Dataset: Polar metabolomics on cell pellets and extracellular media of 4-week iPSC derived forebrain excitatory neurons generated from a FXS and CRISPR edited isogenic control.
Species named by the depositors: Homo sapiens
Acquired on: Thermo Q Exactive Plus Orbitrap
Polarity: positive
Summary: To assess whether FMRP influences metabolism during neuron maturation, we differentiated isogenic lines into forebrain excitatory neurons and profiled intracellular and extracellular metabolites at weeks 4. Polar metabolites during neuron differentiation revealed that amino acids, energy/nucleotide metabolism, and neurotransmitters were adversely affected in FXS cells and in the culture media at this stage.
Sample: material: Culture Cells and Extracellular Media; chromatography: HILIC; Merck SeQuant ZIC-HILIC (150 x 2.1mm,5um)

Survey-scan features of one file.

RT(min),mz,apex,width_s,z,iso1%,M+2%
3.09,186.113,3.0e5,36,-,-,-
3.09,391.284,8.6e4,146,-,-,-
3.09,982.276,5.9e4,70,1,71,-
3.09,187.108,5.7e4,77,-,-,-
3.09,776.138,5.2e4,9,-,-,-
3.09,162.103,3.8e4,12,-,-,-
3.09,124.041,2.9e4,16,-,-,-
3.12,428.276,1.3e5,23,-,-,-
3.12,163.075,1.3e5,141,-,-,-
3.12,190.050,7.2e4,145,-,-,-
3.12,798.122,6.1e4,13,-,-,-
3.12,239.128,4.0e4,64,-,-,-
3.12,172.112,2.9e4,7,-,-,-
3.14,124.053,2.1e5,6,-,-,-
3.14,399.027,2.1e5,19,1,20,-
3.14,213.123,8.1e4,144,-,-,-
3.14,135.117,4.7e4,32,-,-,-
3.14,415.001,4.1e4,17,-,-,-
3.16,130.123,1.8e5,116,-,-,-
3.16,284.197,1.3e5,20,-,-,-
3.16,168.069,8.6e4,17,-,-,-
3.16,146.060,7.9e4,17,-,-,-
3.16,158.173,4.7e4,29,-,-,-
3.16,196.120,4.7e4,12,-,-,-
3.16,91.095,4.0e4,51,-,-,-
3.16,173.165,3.4e4,19,-,-,-
3.16,196.108,3.3e4,17,-,-,-
3.16,105.111,3.1e4,16,-,-,-
3.16,159.076,3.0e4,6,-,-,-
3.19,123.059,1.5e5,19,-,-,-
3.19,120.048,1.4e5,17,-,-,-
3.19,440.054,6.9e4,17,-,-,-
3.19,74.072,5.8e4,20,-,-,-
3.19,610.115,5.4e4,13,-,-,-
3.19,123.100,4.6e4,13,-,-,-
3.19,152.107,4.3e4,61,-,-,-
3.19,95.025,3.4e4,52,-,-,-
3.19,99.075,3.0e4,17,-,-,-
3.21,164.082,2.7e5,16,-,-,-
3.21,228.146,5.6e4,45,-,-,-
3.21,200.165,4.2e4,58,-,-,-
3.21,192.138,3.9e4,22,-,-,-
3.21,259.190,3.5e4,26,-,-,-
3.24,157.170,5.0e5,28,-,-,-
3.24,124.053,3.2e5,9,-,-,-
3.24,102.092,2.2e5,154,-,-,-
3.24,119.061,1.6e5,15,-,-,-
3.24,105.045,1.5e5,55,-,-,-
3.24,368.425,1.4e5,142,-,-,-
3.24,96.045,1.4e5,60,-,-,-
3.24,174.113,8.3e4,38,-,-,-
3.24,220.108,7.1e4,23,-,-,-
3.24,981.278,6.7e4,103,-,-,-
3.24,453.343,4.8e4,39,-,-,-
3.24,132.066,4.7e4,16,-,-,-
3.24,103.132,4.2e4,45,-,-,-
3.24,182.118,3.2e4,9,-,-,-
3.24,268.104,2.7e4,19,-,-,-
3.26,80.050,2.5e5,22,-,-,-
3.26,170.118,1.7e5,35,-,-,-
3.26,218.175,1.5e5,20,-,-,-
3.26,235.119,1.4e5,19,-,-,-
3.26,402.212,9.8e4,17,-,-,-
3.26,82.066,8.1e4,142,-,-,-
3.26,146.154,6.3e4,58,-,-,-
3.26,206.067,5.4e4,139,-,-,-
3.26,261.121,4.5e4,51,-,-,-
3.26,532.440,4.1e4,22,-,-,-
3.26,237.135,4.1e4,13,-,-,-
3.26,127.062,3.8e4,17,-,-,-
3.26,161.092,3.7e4,12,-,-,-
3.26,326.280,3.7e4,22,-,-,-
3.26,212.165,3.6e4,20,-,-,-
3.26,167.107,3.6e4,13,-,-,-
3.26,240.143,3.6e4,12,-,-,-
3.26,122.060,3.1e4,16,-,-,-
3.29,97.040,2.3e5,16,-,-,-
3.29,128.107,9.8e4,81,-,-,-
3.29,488.154,6.0e4,12,-,-,-
3.29,185.129,5.5e4,55,-,-,-
3.29,140.038,4.1e4,42,-,-,-
3.29,286.238,3.2e4,16,-,-,-
3.31,205.064,1.6e5,20,-,-,-
3.31,121.076,5.2e4,68,-,-,-
3.31,197.129,3.9e4,23,-,-,-
3.31,186.149,3.5e4,19,-,-,-
3.31,232.169,3.4e4,12,-,-,-
3.33,142.123,1.0e5,87,-,-,-
3.33,94.046,4.9e4,39,-,-,-
3.33,316.175,4.6e4,36,-,-,-
3.33,159.077,3.2e4,15,-,-,-
3.33,245.150,2.8e4,10,-,-,-
3.33,285.124,2.4e4,13,-,-,-
3.36,139.098,1.0e5,38,-,-,-
3.36,153.066,6.2e4,78,-,-,-
3.36,115.076,5.1e4,32,-,-,-
3.36,105.111,5.0e4,52,-,-,-
3.36,167.118,4.5e4,15,-,-,-
3.36,150.128,4.5e4,26,-,-,-
3.36,445.165,3.0e4,9,-,-,-
3.38,263.096,3.6e5,17,1,13,-
3.38,148.097,2.4e5,28,-,-,-
3.38,148.043,9.9e4,17,-,-,-
3.38,200.201,3.1e4,15,-,-,-
3.38,153.091,3.1e4,7,-,-,-
3.38,126.078,2.9e4,9,-,-,-
3.41,124.112,8.4e4,115,-,-,-
3.41,297.242,3.5e4,12,-,-,-
3.43,172.112,3.7e4,16,-,-,-
3.46,112.040,3.3e4,20,-,-,-
3.46,89.060,3.2e4,10,-,-,-
3.48,119.090,5.3e4,136,-,-,-
3.48,237.164,3.1e4,19,-,-,-
3.50,130.086,2.3e5,26,-,-,-
3.50,126.055,1.5e5,103,-,-,-
3.50,149.071,1.5e5,22,-,-,-
3.50,188.092,1.0e5,29,-,-,-
3.50,162.149,4.1e4,7,-,-,-
3.50,123.117,3.1e4,9,-,-,-
3.50,214.217,2.7e4,10,-,-,-
3.53,197.103,2.6e5,16,-,-,-
3.53,184.097,4.8e4,30,-,-,-
3.53,256.059,3.3e4,13,-,-,-
3.55,226.180,5.3e4,57,-,-,-
3.55,252.025,4.8e4,35,-,-,-
3.55,436.342,4.2e4,46,-,-,-
3.55,232.118,3.9e4,10,-,-,-
3.55,223.169,3.4e4,10,-,-,-
3.55,228.123,3.1e4,26,-,-,-
3.55,314.269,2.9e4,15,-,-,-
3.55,336.311,2.6e4,7,-,-,-
3.58,166.975,5.6e4,83,-,-,-
3.58,78.956,4.1e4,78,-,-,-
3.58,105.074,3.9e4,10,-,-,-
3.58,124.042,3.6e4,30,-,-,-
3.60,177.113,6.9e4,141,-,-,-
3.60,122.043,6.2e4,13,-,-,-
3.60,182.118,3.9e4,19,-,-,-
3.60,178.036,3.6e4,33,-,-,-
3.60,142.061,3.5e4,29,-,-,-
3.60,261.110,3.2e4,12,-,-,-
3.60,382.877,2.9e4,13,-,-,-
3.62,134.081,1.9e5,13,-,-,-
3.62,106.087,1.8e5,94,-,-,-
3.62,160.902,5.0e4,48,-,-,-
3.62,169.109,4.0e4,16,-,-,-
3.62,182.191,3.3e4,9,-,-,-
3.62,702.212,3.0e4,9,-,-,-
3.65,139.050,4.8e5,17,-,-,-
3.65,116.107,1.3e5,75,-,-,-
3.65,151.087,7.4e4,145,-,-,-
3.65,550.628,6.7e4,96,-,-,-
3.65,224.114,6.2e4,10,-,-,-
3.65,221.074,4.7e4,26,-,-,-
3.65,127.062,4.6e4,7,-,-,-
3.65,184.108,4.5e4,131,-,-,-
3.65,181.097,4.3e4,103,-,-,-
3.65,215.077,4.3e4,81,-,-,-
3.65,332.280,3.9e4,12,-,-,-
3.67,95.061,4.8e5,94,1,7,-
3.67,96.081,4.2e5,120,-,-,-
3.67,114.111,1.7e5,109,-,-,-
3.67,155.154,1.7e5,39,-,-,-
3.67,125.108,1.5e5,145,-,-,-
3.67,146.027,1.3e5,19,-,-,-
3.67,105.045,1.2e5,10,-,-,-
3.67,153.077,9.8e4,68,-,-,-
3.67,170.058,9.6e4,6,-,-,-
3.67,102.055,7.6e4,148,-,-,-
3.67,115.051,7.4e4,123,-,-,-
3.67,198.128,6.6e4,51,-,-,-
3.67,176.093,6.5e4,75,-,-,-
3.67,296.052,6.3e4,73,-,-,-
3.67,156.150,5.9e4,75,-,-,-
3.67,85.040,5.5e4,81,-,-,-
3.67,211.108,5.2e4,12,-,-,-
3.67,93.045,5.0e4,25,-,-,-
3.67,200.128,4.8e4,104,-,-,-
3.67,165.102,4.7e4,118,-,-,-
3.67,983.275,4.5e4,20,-,-,-
3.67,209.154,3.9e4,29,-,-,-
3.67,133.064,3.9e4,62,-,-,-
3.67,212.165,3.8e4,30,-,-,-
3.67,116.082,3.8e4,25,-,-,-
3.67,87.045,3.7e4,49,-,-,-
3.67,232.170,3.6e4,13,-,-,-
3.67,205.108,3.6e4,14,-,-,-
3.67,144.077,3.4e4,42,-,-,-
3.67,371.101,3.2e4,17,-,-,-
3.70,124.076,5.4e5,13,1,9,5
3.70,110.072,5.0e5,86,-,-,-
3.70,196.078,4.4e5,13,-,-,-
3.70,347.141,1.9e5,12,-,-,-
3.70,274.055,1.6e5,14,-,-,-
3.70,216.232,1.3e5,120,-,-,-
3.70,114.055,1.2e5,151,-,-,-
3.70,127.123,9.6e4,27,-,-,-
3.70,159.149,9.2e4,84,-,-,-
3.70,112.112,8.7e4,101,-,-,-
3.70,138.055,7.9e4,42,-,-,-
3.70,234.918,7.4e4,80,-,-,-
3.70,191.093,6.1e4,27,-,-,-
3.70,213.094,4.9e4,12,-,-,-
3.70,273.058,4.8e4,9,-,-,-
3.70,531.408,4.6e4,20,-,-,-
3.70,204.124,4.6e4,51,-,-,-
3.70,117.091,4.2e4,32,-,-,-
3.70,91.095,4.2e4,10,-,-,-
3.70,209.165,3.9e4,29,-,-,-
3.72,136.087,2.7e5,81,-,-,-
3.72,138.103,1.0e5,135,-,-,-
3.72,168.946,8.2e4,52,-,-,-
3.72,103.087,7.6e4,10,-,-,-
3.72,169.097,6.8e4,83,-,-,-
3.72,199.108,6.8e4,144,-,-,-
3.72,146.165,6.5e4,20,-,-,-
3.72,130.098,6.3e4,64,-,-,-
3.72,187.108,6.1e4,6,-,-,-
3.72,159.100,6.0e4,58,-,-,-
3.72,140.071,4.8e4,38,-,-,-
3.72,155.093,4.0e4,16,-,-,-
3.72,140.054,3.8e4,14,-,-,-
3.72,162.113,3.7e4,70,-,-,-
3.72,149.096,3.6e4,29,-,-,-
3.72,836.237,3.3e4,12,-,-,-
3.72,139.062,3.0e4,20,-,-,-
3.72,144.113,2.9e4,22,-,-,-
3.74,171.078,3.7e5,14,-,-,-
3.74,138.066,1.8e5,141,-,-,-
3.74,208.133,7.6e4,35,-,-,-
3.74,152.057,6.0e4,33,-,-,-
3.74,346.144,6.0e4,10,-,-,-
3.74,186.222,5.7e4,119,-,-,-
3.74,180.113,5.4e4,46,-,-,-
3.74,124.040,5.3e4,136,-,-,-
3.74,326.280,4.6e4,16,-,-,-
3.74,220.056,4.6e4,12,-,-,-
3.74,343.307,4.3e4,75,-,-,-
3.74,560.471,4.3e4,49,-,-,-
3.74,133.076,4.0e4,14,-,-,-
3.74,173.165,3.2e4,14,-,-,-
3.77,109.076,1.9e5,96,-,-,-
3.77,193.098,1.5e5,17,-,-,-
3.77,170.100,1.2e5,10,-,-,-
3.77,195.081,1.1e5,13,-,-,-
3.77,183.113,5.3e4,72,-,-,-
3.77,99.075,4.2e4,22,-,-,-
3.77,311.269,4.2e4,25,-,-,-
3.77,340.393,3.4e4,20,-,-,-
3.77,286.238,3.3e4,51,-,-,-
3.77,140.038,3.2e4,16,-,-,-
3.79,170.059,1.2e5,7,-,-,-
3.79,106.066,9.1e4,23,-,-,-
3.79,170.106,9.0e4,13,-,-,-
3.79,227.122,7.2e4,25,-,-,-
3.79,170.052,5.0e4,12,-,-,-
3.79,95.025,3.4e4,32,-,-,-
3.79,192.102,3.2e4,13,-,-,-
3.82,105.045,1.1e5,13,-,-,-
3.82,114.128,1.1e5,142,-,-,-
3.82,161.092,4.3e4,35,-,-,-
3.82,297.242,3.8e4,35,-,-,-
3.82,220.083,3.5e4,7,-,-,-
3.82,140.959,3.4e4,17,-,-,-
3.84,167.118,5.5e4,62,-,-,-
3.84,74.072,5.5e4,58,-,-,-
3.84,436.342,5.2e4,32,-,-,-
3.84,113.091,5.1e4,120,-,-,-
3.84,211.181,4.8e4,29,-,-,-
3.84,191.180,4.7e4,123,-,-,-
3.84,113.060,4.7e4,29,-,-,-
3.84,128.090,4.1e4,88,-,-,-
3.84,209.190,2.4e4,13,-,-,-
3.86,369.428,4.8e4,83,-,-,-
3.86,215.158,4.4e4,46,-,-,-
3.86,274.910,4.4e4,23,-,-,-
3.86,236.165,4.0e4,52,-,-,-
3.86,399.127,3.7e4,20,-,-,-
3.86,242.284,3.2e4,19,-,-,-
3.89,377.145,1.3e5,17,-,-,-
3.89,150.055,8.1e4,19,-,-,-
3.91,237.164,3.2e4,20,-,-,-
3.91,167.107,2.6e4,22,-,-,-
3.94,212.033,9.6e4,83,-,-,-
3.94,156.991,4.1e4,86,-,-,-
3.94,173.092,3.7e4,46,-,-,-
3.94,115.076,3.4e4,16,-,-,-
3.94,194.129,3.1e4,12,-,-,-
3.96,143.154,2.9e5,35,-,-,-
3.96,153.066,5.4e4,61,-,-,-
3.99,228.232,1.3e5,148,-,-,-
3.99,175.098,1.1e5,142,-,-,-
3.99,708.511,6.9e4,120,-,-,-
3.99,182.093,6.3e4,107,-,-,-
3.99,146.060,4.3e4,33,-,-,-
3.99,178.036,4.0e4,30,-,-,-
3.99,259.190,3.3e4,9,-,-,-
3.99,147.055,3.2e4,9,-,-,-
4.01,76.076,6.1e4,144,-,-,-
4.01,139.062,3.2e4,14,-,-,-
4.01,232.154,3.2e4,12,-,-,-
4.03,125.071,3.5e5,192,-,-,-
4.03,144.928,2.4e5,81,-,-,-
4.03,128.082,1.4e5,146,-,-,-
4.03,123.092,8.2e4,61,-,-,-
4.03,135.067,6.8e4,77,-,-,-
4.03,182.118,5.7e4,44,-,-,-
4.03,162.103,5.7e4,26,-,-,-
4.03,208.002,5.1e4,17,-,-,-
4.03,285.181,4.6e4,20,-,-,-
4.03,982.274,3.4e4,17,-,-,-
4.03,429.279,2.9e4,13,-,-,-
4.06,156.102,7.4e4,102,-,-,-
4.06,165.077,6.1e4,61,-,-,-
4.06,141.077,5.4e4,65,-,-,-
4.06,256.059,3.7e4,16,-,-,-
4.06,173.165,3.3e4,22,-,-,-
4.06,162.113,3.0e4,13,-,-,-
4.06,214.253,2.9e4,12,-,-,-
4.08,98.097,3.0e5,138,-,-,-
4.08,182.165,1.5e5,110,-,-,-
4.08,216.160,7.7e4,25,-,-,-
4.08,192.102,3.3e4,20,-,-,-
4.11,110.072,5.4e5,78,1,8,17
4.11,124.087,5.1e5,86,-,-,-
4.11,122.072,3.7e5,96,-,-,-
4.11,268.104,3.3e5,16,1,11,-
4.11,101.071,3.0e5,67,-,-,-
4.11,85.077,2.3e5,138,-,-,-
4.11,137.082,2.1e5,135,-,-,-
4.11,154.098,1.6e5,129,-,-,-
4.11,99.092,1.5e5,135,-,-,-
4.11,152.082,1.4e5,59,-,-,-
4.11,100.051,1.4e5,142,-,-,-
4.11,150.103,1.2e5,54,-,-,-
4.11,123.067,1.1e5,54,-,-,-
4.11,134.071,1.1e5,86,-,-,-
4.11,141.102,9.7e4,145,-,-,-
4.11,142.098,6.0e4,118,-,-,-
4.11,178.109,5.9e4,45,-,-,-
4.11,155.093,5.7e4,45,-,-,-
4.11,161.082,5.6e4,78,-,-,-
4.11,96.056,5.4e4,71,-,-,-
4.11,130.098,5.0e4,48,-,-,-
4.11,133.076,4.7e4,23,-,-,-
4.11,189.114,4.4e4,51,-,-,-
4.11,186.944,4.4e4,77,-,-,-
4.11,150.128,4.1e4,22,-,-,-
4.11,184.133,4.0e4,61,-,-,-
4.11,200.165,3.9e4,23,-,-,-
4.11,269.100,3.7e4,49,-,-,-
4.11,81.071,3.1e4,19,-,-,-
4.13,126.066,2.1e5,149,-,-,-
4.13,163.098,1.7e5,75,-,-,-
4.13,107.061,1.5e5,151,-,-,-
4.13,148.087,1.2e5,83,-,-,-
4.13,179.093,9.8e4,45,-,-,-
4.13,84.056,8.5e4,71,-,-,-
4.13,193.109,6.0e4,58,-,-,-
4.13,178.098,5.0e4,81,-,-,-
4.13,252.025,4.2e4,19,-,-,-
4.13,123.117,3.7e4,16,-,-,-
4.13,207.124,3.7e4,49,-,-,-
4.13,212.106,3.2e4,13,-,-,-
4.15,149.082,1.4e5,138,-,-,-
4.15,117.066,6.3e4,84,-,-,-
4.15,376.306,3.9e4,9,-,-,-
4.15,113.083,3.9e4,26,-,-,-
4.15,228.123,3.8e4,25,-,-,-
4.18,183.088,7.9e4,28,-,-,-
4.18,186.124,7.2e4,141,-,-,-
4.18,239.981,5.8e4,10,-,-,-
4.18,220.097,4.1e4,12,-,-,-
4.20,194.104,2.7e4,9,-,-,-
4.23,186.113,1.1e5,29,-,-,-
4.23,140.038,7.0e4,31,-,-,-
4.23,306.072,6.4e4,23,-,-,-
4.25,127.062,4.0e4,48,-,-,-
4.28,339.264,5.1e4,74,-,-,-
4.28,101.060,4.7e4,57,-,-,-
4.28,166.123,3.5e4,36,-,-,-
4.28,311.269,3.5e4,22,-,-,-
4.28,221.074,3.3e4,32,-,-,-
4.28,97.085,3.1e4,36,-,-,-
4.30,111.056,3.8e5,188,-,-,-
4.30,267.174,3.4e5,29,1,15,-
4.30,105.045,1.3e5,38,-,-,-
4.30,155.082,1.1e5,135,-,-,-
4.30,200.103,1.0e5,17,-,-,-
4.30,251.070,9.5e4,19,-,-,-
4.30,73.085,8.9e4,97,-,-,-
4.30,132.066,8.3e4,20,-,-,-
4.30,365.207,6.3e4,39,-,-,-
4.30,200.237,4.6e4,119,-,-,-
4.30,238.180,3.3e4,15,-,-,-
4.30,531.408,3.1e4,25,-,-,-
4.30,246.094,2.9e4,12,-,-,-
4.32,184.181,1.5e5,93,-,-,-
4.32,183.077,1.5e5,15,-,-,-
4.32,180.138,9.5e4,44,-,-,-
